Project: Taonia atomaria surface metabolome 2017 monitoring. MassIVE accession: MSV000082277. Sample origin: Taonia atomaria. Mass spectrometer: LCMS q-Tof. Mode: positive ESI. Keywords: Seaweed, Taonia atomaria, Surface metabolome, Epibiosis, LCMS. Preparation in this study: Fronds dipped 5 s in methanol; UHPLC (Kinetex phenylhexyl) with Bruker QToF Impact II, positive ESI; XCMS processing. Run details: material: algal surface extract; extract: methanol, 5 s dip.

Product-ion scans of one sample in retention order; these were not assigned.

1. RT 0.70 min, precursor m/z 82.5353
**+++, >40%** 80.0340
**++, 10-40%** 81.0324 71.0289
**+, <10%** 79.0552 78.0322 77.0010 76.0342 72.0284 70.0271 64.9570 59.9972 58.9976 56.0493 53.0131 47.0120 45.0335

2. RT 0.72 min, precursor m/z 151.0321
**+++, >40%** 105.0032 86.9928 68.9818
**++, 10-40%** 146.0296 132.9979 128.0189 123.0138 118.0346 114.9873 110.0083 100.0245 82.0136
**+, <10%** 124.0140 107.0012 106.0040 88.9906 87.9943 66.0185

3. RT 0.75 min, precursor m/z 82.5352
**+++, >40%** 80.0344 71.0290
**++, 10-40%** 81.0331 58.9975
**+, <10%** 77.0080 72.0275 69.0265 62.0232

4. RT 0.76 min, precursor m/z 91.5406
**+++, >40%** 80.0344 71.0289
**++, 10-40%** 82.0135
**+, <10%** 89.0401 81.0334 72.0278 62.0234 58.9972

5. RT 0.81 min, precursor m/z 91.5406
**+++, >40%** 80.0344 71.0290
**+, <10%** 89.0402 82.0136 81.0334 62.0237 58.9974

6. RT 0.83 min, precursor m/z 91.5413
**+++, >40%** 80.0343
**++, 10-40%** 89.0398 71.0289
**+, <10%** 87.0424 82.0134 81.0335 78.0363 77.0081

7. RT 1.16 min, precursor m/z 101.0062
**+++, >40%** 89.0396 80.0343
**++, 10-40%** 94.0450 82.0137 71.0287
**+, <10%** 95.0188 92.0439 83.0368 81.0344 79.0067 78.0338 59.0481 58.9975 55.0561

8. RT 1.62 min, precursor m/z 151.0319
**+++, >40%** 146.0306 123.0141
**++, 10-40%** 141.0500 132.9979 128.0189 125.0122 118.0345 114.9874 110.0086 105.0037 86.9926
**+, <10%** 151.0349 148.0264 147.0332 124.0159 116.9852 100.0235 68.9816

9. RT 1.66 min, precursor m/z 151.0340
**+++, >40%** 146.0294 123.0135
**++, 10-40%** 132.9984 128.0189 118.0347 114.9875 110.0087 105.0036 86.9926
**+, <10%** 151.0352 148.0278 147.0314 141.0504 125.0116 124.0157 82.0138 68.9822 61.0283

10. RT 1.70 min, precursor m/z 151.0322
**+++, >40%** 146.0295 123.0136
**++, 10-40%** 128.0189 124.0145 118.0354 114.9869 110.0088 105.0033 86.9924
**+, <10%** 148.0271 147.0317 141.0504 132.9983 125.0115 100.0245 87.9928 82.0130 68.9821

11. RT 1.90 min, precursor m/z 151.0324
**+++, >40%** 146.0292 123.0135
**++, 10-40%** 132.9983 128.0192 124.0138 118.0346 114.9879 110.0081 105.0033 86.9923
**+, <10%** 148.0262 147.0302 141.0505 125.0121 120.0310 119.0361 100.0247 68.9818

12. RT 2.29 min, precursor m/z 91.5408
**+++, >40%** 80.0339
**++, 10-40%** 89.0393 71.0278
**+, <10%** 87.0425 83.0383 74.9751 72.0263 58.0640
